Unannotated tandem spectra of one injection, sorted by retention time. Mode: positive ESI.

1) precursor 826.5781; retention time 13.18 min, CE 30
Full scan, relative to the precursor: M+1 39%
74.0972,6 376.2623,100 377.2608,14 394.2731,2

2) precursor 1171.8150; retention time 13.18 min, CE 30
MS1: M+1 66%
84.0812,2 376.2622,100 377.2615,15 421.3174,15

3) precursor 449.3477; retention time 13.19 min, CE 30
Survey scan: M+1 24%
74.0976,100 75.1003,3 376.2608,6

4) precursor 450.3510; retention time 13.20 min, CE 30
74.0970,71 75.1003,5 227.1274,3 376.2621,100

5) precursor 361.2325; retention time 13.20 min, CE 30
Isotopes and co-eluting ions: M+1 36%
51.9713,47 78.1127,63 82.8868,50 83.0868,52 136.0623,100 159.9968,56 358.1689,51

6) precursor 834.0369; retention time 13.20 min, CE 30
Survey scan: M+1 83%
70.0662,72 72.0817,61 84.0812,83 86.0969,100 86.9803,55 129.1023,90 139.9914,55 173.8176,57 178.1121,58 193.9254,59 247.2152,72 410.8224,62 453.4244,66 647.3044,63

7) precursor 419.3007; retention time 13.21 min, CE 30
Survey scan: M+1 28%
57.0706,4 71.0862,8 85.1017,4 149.0229,7 376.2621,100 377.2609,14

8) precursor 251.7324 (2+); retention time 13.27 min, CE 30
57.0708,23 58.0659,2 59.0501,3 67.0551,3 81.0706,4 95.0863,9 98.9843,26 109.1013,7 111.0454,3 119.0864,2 121.1009,3 123.1178,5 133.1024,2 135.1174,2 139.0754,2 140.1424,2 141.0007,3 147.1176,2 159.1272,10 161.1314,3 175.1488,3 191.1408,2 195.6707,100 196.1729,23 205.1227,4 215.1801,6 219.0474,15 233.1910,5 251.7319,19 361.5877,2 373.3088,11 374.3110,2 390.3301,24 391.3343,7

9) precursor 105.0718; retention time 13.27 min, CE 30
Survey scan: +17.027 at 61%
58.0659,11 60.0817,39 72.9378,7 73.0460,50 77.9421,6 91.0568,100 105.0704,32

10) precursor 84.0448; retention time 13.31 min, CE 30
52.0742,1 53.0031,1 55.0551,14 56.0502,20 56.9655,1 71.9530,1 84.0453,100

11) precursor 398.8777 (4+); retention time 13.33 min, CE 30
121.1009,2 125.0965,3 140.1429,100 141.1476,10 153.0902,2 181.9540,2 189.1118,3 199.3647,2 215.0543,2 371.0493,2 544.9971,4 545.4911,12 546.0001,4 601.5493,14 602.0552,13 602.5628,5 657.6259,8 658.1219,8 658.6187,4 670.6274,3 671.1218,4 671.6168,3 811.6875,4 833.1371,3 950.8373,8 951.8392,4 1062.9540,16 1063.9736,10 1088.9950,4 1089.9840,3 1125.5776,3 1175.0743,8 1176.1066,7 1177.0635,3 1202.0831,5 1523.1421,3

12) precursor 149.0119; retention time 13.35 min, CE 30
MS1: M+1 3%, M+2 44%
51.9018,33 84.9604,100 120.8372,32 121.0277,40 121.1338,32 122.1249,29 126.9644,30 131.0126,30

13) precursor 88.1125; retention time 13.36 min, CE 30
56.0502,4 60.0817,3 69.0706,4 70.0662,100 71.0691,2 72.0451,4 72.9987,15

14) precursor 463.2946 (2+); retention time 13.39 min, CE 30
71.0868,6 71.7283,3 83.0500,100 84.0527,3 85.1024,5 88.0770,6 89.0602,51 90.0636,2 97.0653,4 97.8069,2 99.0452,4 101.0602,4 115.0763,6 116.1077,5 121.8527,2 123.0815,6 123.6625,2 127.0757,10 142.1234,17 149.0248,4 158.1190,3 181.1235,2 212.3933,2 246.1710,18 307.0965,4 332.7182,2 376.2624,7 402.6385,3 445.0888,3 446.2668,2

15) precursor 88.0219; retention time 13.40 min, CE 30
56.0502,4 60.0817,3 69.0707,7 70.0661,100 72.9988,13

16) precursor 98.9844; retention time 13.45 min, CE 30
53.0397,1 55.0551,1 58.0294,1 69.0342,1 70.0656,1 71.0498,1 81.0706,1 83.0861,2 98.9844,100

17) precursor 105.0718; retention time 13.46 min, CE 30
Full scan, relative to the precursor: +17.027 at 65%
60.0819,34 73.0466,58 79.0549,7 91.0566,100 105.0705,30

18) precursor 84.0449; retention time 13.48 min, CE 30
53.0397,1 55.0551,13 56.0502,20 56.9659,1 70.0963,3 71.9524,1 84.0453,100

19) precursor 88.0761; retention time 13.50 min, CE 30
53.0031,1 56.0506,1 60.0817,1 68.0503,1 69.0707,2 70.0662,27 72.9988,3 88.0762,100

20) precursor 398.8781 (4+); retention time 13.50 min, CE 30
123.0802,5 130.0423,2 139.8705,2 140.1428,100 141.1469,9 203.6869,2 232.4396,2 250.4578,2 282.2440,3 329.4273,3 485.1229,6 498.8030,2 544.9850,3 545.4915,14 546.0001,9 601.5523,12 602.0508,14 602.5629,6 615.0570,3 615.5637,3 657.6099,8 658.1219,8 658.6187,4 923.8138,3 950.8373,9 951.8392,8 1062.9536,17 1063.9736,9 1089.9841,4 1118.0229,3 1175.0785,13 1176.1066,8 1177.1018,3

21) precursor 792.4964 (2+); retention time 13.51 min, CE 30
113.0604,5 116.1067,21 127.0760,4 158.1171,100 159.1220,6 380.2431,4 398.2571,8 416.2643,3 446.2737,3 665.4256,2

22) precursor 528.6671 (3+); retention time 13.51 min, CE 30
113.0590,4 116.0704,16 127.0744,4 158.1177,100 159.1221,8 398.2513,6 416.2604,6 446.2756,3 573.3797,3 665.4200,3

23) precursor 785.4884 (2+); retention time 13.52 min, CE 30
113.0604,6 116.1068,20 127.0761,4 158.1171,100 159.1214,6 380.2437,4 398.2575,8 416.2673,3 446.2714,5 573.3796,2 591.3813,4 603.3810,3

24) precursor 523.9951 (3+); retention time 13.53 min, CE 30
116.0715,19 119.6343,3 123.0802,3 127.0744,5 140.1423,3 158.1176,100 159.1194,7 178.8085,2 189.0379,3 369.0509,3 380.2393,3 398.2532,7 416.2603,12 426.0988,3 446.2757,4 457.2857,5 491.8192,3 506.9638,6 573.3797,3 591.3856,4 653.9307,3 903.5412,4

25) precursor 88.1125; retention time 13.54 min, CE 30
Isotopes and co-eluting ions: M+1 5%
56.0502,4 60.0817,5 68.0503,3 69.0706,3 70.0661,100 72.0451,4 72.9987,13

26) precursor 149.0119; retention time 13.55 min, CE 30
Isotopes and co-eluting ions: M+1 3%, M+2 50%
71.9808,25 84.9604,100

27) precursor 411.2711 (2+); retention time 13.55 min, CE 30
59.0502,3 72.0816,5 83.0502,100 84.0533,4 98.0964,9 113.0600,5 115.0750,5 116.1076,16 127.0758,4 158.1171,63 159.1214,5 400.2675,2

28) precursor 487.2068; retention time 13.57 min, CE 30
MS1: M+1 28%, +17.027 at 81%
59.0502,14 134.0968,5 148.0392,22 160.0751,3 206.0817,100 207.0847,6

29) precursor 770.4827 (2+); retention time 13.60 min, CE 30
113.0601,5 115.0763,3 116.1076,18 127.0757,5 158.1170,100 159.1213,5 398.2531,5 446.2756,3 555.3636,2

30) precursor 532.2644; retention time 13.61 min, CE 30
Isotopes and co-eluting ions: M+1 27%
52.9698,3 55.0547,4 58.0659,100 59.0501,4 74.9254,3 123.0802,5 140.1438,71 141.1469,9 206.0813,29 352.6971,4

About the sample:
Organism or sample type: Homo sapiens
MS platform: Agilent 6545 QTOF
Preparation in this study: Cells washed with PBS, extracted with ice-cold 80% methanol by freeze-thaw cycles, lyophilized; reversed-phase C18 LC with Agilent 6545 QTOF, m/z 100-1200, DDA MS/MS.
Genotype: control (empty vector)
Strain: MDA-MB-231
Extract: 80% methanol
Material: breast cancer cells
Run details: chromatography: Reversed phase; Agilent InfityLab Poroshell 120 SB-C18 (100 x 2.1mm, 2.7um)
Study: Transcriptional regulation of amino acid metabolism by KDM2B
